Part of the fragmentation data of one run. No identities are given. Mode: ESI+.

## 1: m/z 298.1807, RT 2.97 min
(285.161, 100)
(166.086, 61)
(178.087, 57)
(213.138, 55)
(225.139, 54)
(180.101, 50)
(272.151, 45)
(211.122, 42)
(152.073, 40)
(212.129, 40)
(126.091, 38)
(271.147, 37)
(226.145, 30)
(148.076, 26)
(124.075, 24)
(286.164, 19)
(227.153, 18)
(160.079, 17)
(198.116, 16)
(199.121, 13)
(267.153, 13)
(167.101, 13)

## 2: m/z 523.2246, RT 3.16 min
(294.112, 100)
(236.109, 53)
(107.049, 50)
(400.151, 38)
(520.770, 29)
(188.072, 28)
(295.120, 28)
(401.157, 18)
(398.245, 12)
(248.103, 10)
(205.102, 10)
(311.133, 9)
(237.109, 9)
(159.117, 9)
(200.077, 8)
(399.244, 8)
(307.119, 8)
(340.133, 7)
(297.119, 7)
(449.725, 7)
(161.130, 6)
(189.074, 6)

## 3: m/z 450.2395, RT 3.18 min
(325.154, 100)
(326.162, 18)
(430.327, 18)
(431.332, 11)
(310.131, 7)
(265.135, 6)
(251.121, 6)
(250.106, 4)
(126.091, 4)
(255.207, 4)
(266.141, 3)
(273.207, 3)
(429.328, 3)
(448.332, 3)
(252.124, 3)
(120.046, 2)
(311.141, 2)
(279.160, 2)

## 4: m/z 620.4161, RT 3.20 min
(540.006, 100)
(477.990, 39)
(558.017, 36)
(475.993, 24)
(393.970, 23)
(455.988, 18)
(413.979, 14)
(415.973, 13)
(331.954, 11)
(541.008, 10)
(351.961, 9)
(289.942, 6)
(457.984, 6)
(353.956, 5)
(269.938, 5)
(290.929, 4)
(395.967, 4)
(373.965, 4)
(478.989, 4)
(559.024, 4)
(291.942, 4)
(333.951, 4)

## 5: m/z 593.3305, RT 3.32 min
(300.184, 100)
(299.176, 60)
(468.256, 21)
(593.334, 20)
(301.188, 17)
(425.263, 14)
(470.250, 10)
(426.279, 9)
(345.175, 8)
(424.265, 8)
(469.265, 7)
(410.248, 6)
(187.108, 6)
(285.173, 6)
(427.272, 5)
(470.289, 5)
(286.083, 5)
(200.987, 5)
(591.284, 4)
(322.090, 4)
(575.166, 4)
(177.065, 4)

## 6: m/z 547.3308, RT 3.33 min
(298.168, 100)
(422.243, 59)
(297.160, 35)
(547.326, 32)
(272.153, 30)
(423.244, 23)
(299.171, 21)
(271.146, 12)
(273.159, 7)
(424.254, 7)
(494.004, 6)
(255.151, 6)
(180.105, 5)
(126.087, 5)
(420.232, 5)
(134.099, 5)
(297.104, 4)
(285.158, 3)
(255.215, 3)
(164.071, 3)
(226.130, 3)
(238.148, 3)

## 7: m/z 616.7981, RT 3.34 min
(177.055, 100)
(540.010, 48)
(417.356, 31)
(107.049, 31)
(145.029, 30)
(416.359, 28)
(616.800, 27)
(558.014, 26)
(253.196, 26)
(255.209, 24)
(145.103, 23)
(607.808, 23)
(147.050, 23)
(126.112, 22)
(454.220, 21)
(137.062, 20)
(159.115, 20)
(339.122, 19)
(477.991, 18)
(379.790, 17)
(271.050, 17)
(171.113, 17)

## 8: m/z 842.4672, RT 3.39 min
(842.467, 100)
(129.098, 6)
(622.036, 5)
(452.997, 5)
(229.156, 5)
(207.066, 5)
(135.057, 5)
(186.934, 4)
(811.089, 4)
(165.054, 4)
(287.017, 4)
(454.011, 4)

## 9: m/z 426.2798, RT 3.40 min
(301.191, 100)
(426.278, 36)
(302.195, 18)
(122.099, 14)
(272.156, 12)
(178.088, 7)
(241.171, 6)
(145.103, 5)
(159.122, 5)
(145.015, 5)
(271.141, 5)
(150.088, 4)
(237.108, 4)
(300.181, 4)
(180.101, 4)
(91.054, 4)
(95.053, 4)
(251.897, 4)
(222.900, 4)
(151.076, 4)
(227.115, 4)
(245.101, 4)

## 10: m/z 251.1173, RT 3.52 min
(182.049, 100)
(134.047, 54)
(165.024, 12)
(183.051, 7)
(109.052, 6)
(194.049, 6)
(152.060, 5)
(184.049, 5)
(97.001, 5)
(167.007, 5)
(135.046, 4)
(150.005, 4)
(149.984, 3)
(142.068, 3)
(181.919, 3)
(107.040, 3)
(166.025, 3)
(247.083, 3)
(249.198, 3)
(199.140, 3)

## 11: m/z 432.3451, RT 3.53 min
(414.338, 100)
(415.340, 29)
(161.131, 12)
(112.077, 12)
(416.345, 7)
(271.206, 6)
(273.223, 5)
(255.206, 4)
(412.314, 4)
(159.116, 2)
(124.111, 2)

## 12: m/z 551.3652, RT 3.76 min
(426.274, 100)
(301.190, 57)
(427.278, 34)
(302.194, 13)
(300.184, 11)
(428.283, 4)
(299.175, 4)
(126.090, 3)
(166.085, 2)
(180.102, 2)

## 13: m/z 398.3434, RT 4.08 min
(398.339, 100)
(133.970, 20)
(115.962, 14)
(309.951, 9)
(373.957, 9)
(151.982, 9)
(393.964, 8)
(351.962, 8)
(246.925, 8)
(113.964, 6)
(313.949, 6)
(99.039, 6)
(375.950, 6)
(207.107, 5)
(373.089, 5)
(270.916, 5)
(179.068, 5)
(121.104, 5)
(149.988, 5)
(145.088, 5)
(313.917, 5)
(116.974, 5)

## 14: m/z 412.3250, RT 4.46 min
(412.323, 100)
(161.131, 32)
(398.342, 29)
(269.188, 24)
(394.307, 23)
(149.131, 17)
(255.209, 14)
(395.312, 12)
(273.220, 10)
(147.120, 9)
(126.129, 8)
(145.100, 7)
(107.087, 6)
(114.093, 5)
(159.114, 5)
(175.113, 4)
(215.179, 4)
(213.167, 4)
(161.101, 4)
(147.083, 4)
(121.064, 4)
(187.143, 4)

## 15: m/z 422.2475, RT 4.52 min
(130.065, 100)
(168.101, 35)
(180.101, 34)
(131.069, 13)
(108.080, 9)
(295.150, 7)
(150.087, 6)
(128.052, 6)
(213.160, 5)
(123.120, 5)
(168.073, 5)
(167.946, 5)
(293.190, 5)
(159.115, 5)
(375.225, 5)
(314.772, 5)
(251.134, 4)
(257.165, 4)
(284.990, 4)
(231.150, 4)
(164.920, 4)
(166.020, 4)

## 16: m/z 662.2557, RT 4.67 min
(619.241, 100)
(620.244, 60)
(559.208, 21)
(621.240, 19)
(662.258, 15)
(602.025, 14)
(560.214, 12)
(588.224, 11)
(622.234, 8)
(587.215, 7)
(561.224, 6)
(416.368, 5)
(531.211, 5)
(621.177, 5)
(619.100, 4)
(622.026, 4)
(221.078, 4)
(582.005, 4)
(368.106, 4)
(556.209, 4)
(195.135, 4)
(641.953, 4)

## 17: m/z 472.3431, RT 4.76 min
(271.209, 100)
(412.323, 80)
(413.323, 26)
(161.135, 25)
(394.312, 23)
(272.212, 21)
(472.340, 21)
(149.097, 16)
(454.335, 12)
(383.296, 11)
(163.116, 10)
(140.109, 8)
(384.299, 7)
(455.338, 7)
(162.131, 7)
(123.080, 6)
(213.158, 6)
(253.197, 5)
(414.334, 5)
(93.070, 5)
(395.308, 5)
(121.103, 4)

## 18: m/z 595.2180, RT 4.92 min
(180.102, 100)
(595.216, 51)
(303.169, 19)
(181.103, 11)
(345.187, 10)
(470.267, 10)
(197.105, 9)
(168.107, 9)
(304.185, 8)
(222.074, 8)
(165.083, 7)
(180.069, 7)
(458.337, 6)
(137.073, 6)
(367.186, 6)
(217.079, 6)
(270.985, 6)
(217.123, 6)
(239.127, 5)
(294.193, 5)
(229.194, 5)
(253.134, 5)

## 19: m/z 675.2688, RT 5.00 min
(633.255, 100)
(634.260, 58)
(635.259, 24)
(675.260, 24)
(573.232, 21)
(601.227, 19)
(575.234, 9)
(574.239, 9)
(603.233, 7)
(636.268, 7)
(605.251, 6)
(633.105, 6)
(602.230, 6)
(632.245, 5)
(372.182, 5)
(409.171, 5)
(472.165, 5)
(382.753, 5)
(349.163, 5)
(633.172, 5)
(672.328, 4)
(255.211, 4)

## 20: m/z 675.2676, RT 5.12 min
(675.266, 100)
(660.244, 17)
(661.243, 7)
(555.191, 5)
(662.250, 5)
(644.244, 5)
(645.241, 3)
(643.237, 3)
(556.203, 2)
(646.242, 2)
(573.202, 2)
(497.179, 1)
(660.183, 1)
(574.205, 1)
(557.210, 1)
(617.224, 1)
(657.252, 1)
(647.223, 1)
(495.165, 1)
(663.244, 1)
(511.209, 1)
(514.178, 1)

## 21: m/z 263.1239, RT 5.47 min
(149.012, 100)
(131.002, 88)
(167.023, 54)
(112.991, 34)
(98.974, 32)
(203.021, 15)
(191.025, 15)
(97.030, 14)
(177.009, 13)
(227.020, 12)
(91.060, 10)
(93.072, 9)
(170.994, 9)
(79.056, 8)
(209.039, 8)
(128.983, 8)
(158.997, 8)
(105.067, 8)
(150.019, 8)
(185.010, 8)
(124.993, 7)
(251.041, 7)

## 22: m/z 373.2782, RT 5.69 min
(268.263, 100)
(355.259, 22)
(269.269, 20)
(159.119, 20)
(285.224, 16)
(213.162, 15)
(337.247, 13)
(185.130, 12)
(227.177, 12)
(147.115, 12)
(109.100, 10)
(157.107, 10)
(107.084, 9)
(267.946, 8)
(198.145, 8)
(133.104, 8)
(261.182, 8)
(187.145, 8)
(145.098, 8)
(217.162, 7)
(227.148, 7)
(199.143, 7)

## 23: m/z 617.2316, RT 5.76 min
(617.229, 100)
(300.990, 36)
(282.980, 25)
(317.178, 24)
(335.190, 15)
(264.969, 14)
(540.003, 7)
(557.212, 6)
(599.219, 6)
(391.217, 6)
(375.023, 5)
(201.009, 5)
(246.956, 5)
(318.180, 3)
(558.031, 3)
(336.193, 3)
(357.020, 3)
(301.993, 3)
(144.979, 3)
(283.984, 3)
(240.966, 3)
(182.996, 3)

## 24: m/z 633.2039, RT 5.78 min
(333.151, 100)
(335.259, 33)
(372.986, 33)
(334.152, 28)
(336.973, 18)
(374.992, 15)
(298.955, 15)
(371.982, 13)
(270.961, 13)
(332.154, 12)
(354.969, 11)
(615.187, 9)
(331.139, 9)
(314.964, 9)
(407.187, 9)
(300.955, 8)
(312.966, 8)
(373.987, 8)
(230.992, 7)
(336.263, 7)
(393.003, 7)
(198.970, 7)

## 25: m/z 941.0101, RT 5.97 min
(187.108, 100)
(188.110, 15)
(316.149, 12)
(129.100, 12)
(102.056, 9)
(130.066, 9)
(155.069, 8)
(318.295, 8)
(195.116, 8)
(242.185, 7)
(325.161, 7)
(499.285, 7)
(469.182, 7)
(243.961, 6)
(299.134, 6)
(938.477, 6)
(155.119, 6)
(90.057, 6)
(298.147, 6)
(677.388, 6)
(244.090, 6)
(413.184, 6)

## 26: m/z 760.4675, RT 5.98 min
(760.466, 100)
(292.196, 14)
(295.119, 6)
(349.855, 5)
(135.124, 5)
(175.151, 5)
(414.051, 5)
(404.470, 5)
(629.935, 5)
(337.087, 4)
(302.901, 4)
(313.159, 4)
(246.197, 4)
(656.389, 4)
(198.122, 4)
(622.025, 4)
(237.108, 4)
(160.101, 4)
(170.059, 4)
(421.218, 4)
(199.090, 4)
(335.219, 4)

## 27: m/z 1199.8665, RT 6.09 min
(415.282, 100)
(416.287, 23)
(433.293, 12)
(413.264, 11)
(807.572, 7)
(808.567, 5)
(417.293, 4)
(414.271, 4)
(434.298, 3)

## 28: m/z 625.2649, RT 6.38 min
(622.029, 100)
(623.032, 34)
(540.006, 16)
(477.990, 6)
(558.018, 5)
(541.011, 5)
(393.971, 4)
(475.993, 4)
(455.987, 4)
(625.262, 3)
(413.976, 3)
(415.971, 3)
(331.953, 2)

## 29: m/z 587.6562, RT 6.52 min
(317.178, 100)
(293.054, 76)
(558.019, 74)
(335.193, 64)
(158.998, 57)
(311.067, 52)
(149.012, 28)
(177.005, 26)
(277.140, 25)
(199.028, 24)
(294.056, 24)
(217.039, 23)
(336.197, 22)
(475.987, 20)
(540.018, 19)
(318.180, 16)
(227.024, 16)
(586.047, 16)
(203.025, 15)
(195.017, 15)
(455.995, 15)
(173.016, 14)

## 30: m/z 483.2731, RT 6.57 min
(311.258, 100)
(312.260, 18)
(204.982, 10)
(317.178, 10)
(97.101, 9)
(335.187, 4)
(149.133, 4)
(98.983, 3)
(313.259, 3)
(237.225, 3)
(242.996, 3)
(121.101, 3)
(168.955, 3)
(224.984, 2)
(453.160, 2)
(163.152, 2)
(172.948, 2)
(186.970, 2)
(219.207, 2)
(155.013, 2)

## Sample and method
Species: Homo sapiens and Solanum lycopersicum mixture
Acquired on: maXis
Sample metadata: serum percent: 0; material: mixture of human serum (NIST SRM 1950), human fecal extracts and tomato seedling extract; extract: 70/30 methanol/water, SPE Oasis HLB
Title: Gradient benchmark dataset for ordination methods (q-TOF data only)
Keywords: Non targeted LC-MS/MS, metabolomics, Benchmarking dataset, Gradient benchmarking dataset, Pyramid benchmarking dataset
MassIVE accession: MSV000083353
